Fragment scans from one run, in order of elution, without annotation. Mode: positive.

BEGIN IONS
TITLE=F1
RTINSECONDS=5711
538.30 999
734.90 999
761.35 999
1008.90 999
1053.70 999
1078.40 999
1081.50 999
1107.90 999
1146.30 999
END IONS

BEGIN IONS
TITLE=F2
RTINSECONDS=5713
509.70 500
760.10 500
763.70 999
1022.10 500
1130.80 500
END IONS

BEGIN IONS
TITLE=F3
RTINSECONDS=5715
557.70 999
557.90 999
592.70 999
608.80 999
622.60 999
763.90 999
771.60 999
811.70 999
903.00 999
1021.60 999
1077.50 999
1079.20 999
1082.20 999
1106.70 999
1168.40 999
END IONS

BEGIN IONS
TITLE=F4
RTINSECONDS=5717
638.40 999
735.30 999
760.00 999
760.70 999
820.60 999
1026.70 999
1101.90 999
END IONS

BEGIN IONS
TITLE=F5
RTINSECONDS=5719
651.40 500
733.00 500
812.10 999
1036.10 500
1079.60 500
1144.40 500
1148.50 500
END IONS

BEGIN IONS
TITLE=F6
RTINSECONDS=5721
467.70 500
876.20 500
1022.30 500
1033.50 500
1051.80 500
1053.00 500
1078.70 999
1080.10 500
END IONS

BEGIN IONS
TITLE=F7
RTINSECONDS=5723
567.50 500
595.10 999
598.90 999
674.90 500
733.90 500
761.10 500
787.70 500
788.90 500
799.80 500
939.60 500
1052.30 500
1077.30 500
1078.70 500
1085.70 500
1091.00 500
END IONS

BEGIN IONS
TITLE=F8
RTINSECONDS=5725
467.70 999
514.10 999
613.60 999
719.20 999
762.10 999
788.50 999
816.20 999
827.00 999
862.90 999
1040.00 999
1055.70 999
1105.20 999
1199.00 999
END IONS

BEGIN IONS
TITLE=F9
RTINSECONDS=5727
419.30 999
554.40 999
654.70 999
894.40 999
953.40 999
1078.35 999
1154.10 999
END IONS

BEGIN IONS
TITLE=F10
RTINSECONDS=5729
695.20 999
705.80 999
707.40 999
787.20 999
1052.70 999
1061.60 999
1080.10 999
1092.60 999
END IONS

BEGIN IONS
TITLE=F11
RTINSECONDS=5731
652.00 500
748.10 500
811.20 500
885.10 999
1041.50 500
END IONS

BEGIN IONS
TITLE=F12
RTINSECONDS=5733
517.30 500
760.10 500
761.70 500
787.70 500
919.00 500
1025.40 500
1052.70 500
1072.60 500
1077.20 500
1080.50 500
1103.70 999
END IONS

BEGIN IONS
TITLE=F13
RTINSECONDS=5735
721.10 500
734.60 500
786.60 999
841.30 500
873.10 500
1039.60 500
1052.40 500
1053.80 500
1078.70 500
1105.30 500
1174.20 500
END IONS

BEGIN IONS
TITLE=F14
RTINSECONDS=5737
667.50 500
764.20 500
787.40 500
904.30 500
1051.70 500
1052.27 999
1053.80 500
1078.40 500
1079.40 500
1080.70 500
END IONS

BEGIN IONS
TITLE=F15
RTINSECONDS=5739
447.50 999
526.30 999
534.70 999
676.00 999
696.50 999
760.30 999
809.40 999
811.10 999
895.90 999
1052.40 999
1052.70 999
1077.70 999
END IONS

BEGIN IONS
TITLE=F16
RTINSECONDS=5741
409.90 333
414.00 333
454.20 333
719.00 333
720.80 333
765.10 333
790.90 333
841.40 333
1026.70 333
1027.00 666
1033.40 333
1051.80 333
1052.40 666
1053.50 333
1054.20 666
1079.40 999
1092.20 333
END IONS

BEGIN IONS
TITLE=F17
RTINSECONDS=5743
569.30 500
844.00 500
1052.30 500
1052.80 999
1091.60 500
1147.50 999
END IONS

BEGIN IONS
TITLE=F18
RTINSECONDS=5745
596.70 500
682.80 500
711.10 500
735.80 500
737.60 500
762.90 999
917.80 500
1077.90 500
1078.40 500
END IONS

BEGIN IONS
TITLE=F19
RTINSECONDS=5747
667.50 999
760.20 999
760.80 999
763.90 999
787.80 999
805.30 999
845.40 999
876.40 999
900.90 999
1036.50 999
1047.20 999
1053.80 999
1078.60 999
1079.70 999
1090.80 999
1092.00 999
1143.30 999
END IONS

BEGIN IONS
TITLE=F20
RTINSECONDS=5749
612.00 500
646.30 500
747.30 500
747.90 999
784.30 500
788.00 500
819.60 500
854.90 500
END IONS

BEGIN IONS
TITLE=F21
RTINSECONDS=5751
634.50 999
745.00 999
761.50 999
904.30 999
1002.10 999
1052.30 999
1053.10 999
1072.30 999
1078.30 999
1079.00 999
1079.50 999
1117.40 999
END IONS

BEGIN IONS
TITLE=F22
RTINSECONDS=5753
560.80 999
664.20 500
760.40 500
776.40 500
1053.90 500
1078.30 500
1079.90 500
1081.50 500
1085.50 500
1091.80 500
1092.90 500
1122.20 500
1138.70 500
1147.30 999
1195.10 500
END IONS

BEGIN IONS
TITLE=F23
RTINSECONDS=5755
499.60 999
561.80 999
674.30 999
689.30 999
718.70 999
748.80 999
787.20 999
1078.90 999
1079.10 999
1079.80 999
1135.10 999
END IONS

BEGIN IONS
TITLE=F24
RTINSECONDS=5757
527.50 999
675.80 500
831.30 500
1051.40 500
1052.30 999
1053.50 500
1074.20 500
1082.00 500
1092.70 500
1130.40 500
1138.70 500
END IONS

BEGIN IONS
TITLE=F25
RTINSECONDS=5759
539.00 999
733.70 999
736.60 999
749.80 999
836.10 999
866.90 999
902.40 999
956.60 999
970.00 999
1078.90 999
1131.10 999
END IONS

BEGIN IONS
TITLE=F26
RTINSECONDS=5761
756.50 999
789.00 999
997.70 999
1052.40 999
1078.20 999
END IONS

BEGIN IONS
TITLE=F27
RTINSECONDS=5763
523.00 999
714.30 999
1051.20 999
1074.70 999
1078.30 999
1158.80 999
END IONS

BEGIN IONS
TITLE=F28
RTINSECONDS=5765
704.40 500
735.30 500
742.30 500
826.20 500
880.90 500
1054.30 500
1079.35 500
1118.10 999
END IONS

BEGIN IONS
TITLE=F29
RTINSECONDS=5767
516.50 999
636.80 999
650.50 999
762.10 999
771.40 999
791.80 999
987.80 999
1052.50 999
1052.90 999
1054.30 999
1080.50 999
1082.30 999
1139.70 999
END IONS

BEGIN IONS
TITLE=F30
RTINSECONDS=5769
428.90 999
706.40 999
736.40 999
762.70 999
939.70 999
996.70 999
1037.90 999
1138.50 999
END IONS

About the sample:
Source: Mus musculus
Mass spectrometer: ABI Sciex 4000 QTrap
Run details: material: cultured mouse embryonic fibroblasts; method: reversed phase, PC detection; chromatography: Reversed phase; Aquity BEH C18 (150 × 1.0 mm, 1.7 μm)
Study: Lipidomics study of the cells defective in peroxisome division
